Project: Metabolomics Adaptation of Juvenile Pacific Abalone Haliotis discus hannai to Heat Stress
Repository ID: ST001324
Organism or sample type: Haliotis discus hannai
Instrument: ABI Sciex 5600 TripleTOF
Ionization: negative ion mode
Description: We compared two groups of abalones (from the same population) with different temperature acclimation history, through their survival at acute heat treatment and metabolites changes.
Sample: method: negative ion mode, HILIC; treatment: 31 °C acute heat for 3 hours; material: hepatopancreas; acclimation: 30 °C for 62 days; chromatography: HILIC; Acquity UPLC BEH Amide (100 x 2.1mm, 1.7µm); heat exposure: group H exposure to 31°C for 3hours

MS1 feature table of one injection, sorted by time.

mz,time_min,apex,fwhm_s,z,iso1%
1062.179,4.68,3.2e4,3,2,204
874.644,4.68,2.9e4,4,1,87
999.664,4.68,2.9e4,3,1,83
811.637,4.68,2.7e4,3,-,-
1124.685,4.68,2.7e4,3,1,90
877.147,4.68,2.4e4,3,-,-
106.986,4.68,2.3e4,5,1,3
81.957,4.68,2.3e4,6,-,-
1187.202,4.68,2.1e4,4,2,161
878.137,4.68,2.0e4,4,1,23
116.077,4.71,7.3e4,4,1,5
180.075,4.71,2.3e4,7,-,-
128.041,4.72,7.1e4,3,-,-
119.982,4.73,3.9e4,9,1,3
608.364,4.73,2.0e4,4,1,29
240.066,4.73,1.7e4,3,-,-
643.259,4.74,2.3e4,3,1,30
271.018,4.79,1.7e4,10,-,-
261.042,4.83,3.0e4,4,1,8
233.126,4.83,2.2e4,3,1,9
367.124,4.85,4.0e5,5,1,11
179.065,4.85,2.0e5,4,1,6
366.127,4.85,7.4e4,5,-,-
243.147,4.85,3.8e4,5,-,-
257.164,4.85,3.8e4,13,1,15
61.991,4.85,3.6e4,10,-,-
89.028,4.85,1.7e4,7,1,4
161.053,4.85,1.7e4,5,1,7
114.061,4.87,1.3e5,3,1,6
337.061,4.89,2.0e5,3,1,9
360.089,4.89,6.3e4,3,-,-
514.351,4.90,1.7e4,12,1,28
324.146,5.00,1.7e4,3,1,14
156.998,5.01,5.2e5,5,1,4
294.917,5.01,7.4e4,6,1,6
392.900,5.01,7.3e4,5,1,7
408.932,5.01,7.1e4,4,1,9
229.095,5.01,5.7e4,3,1,9
310.950,5.01,5.6e4,4,1,6
588.864,5.01,5.3e4,4,1,11
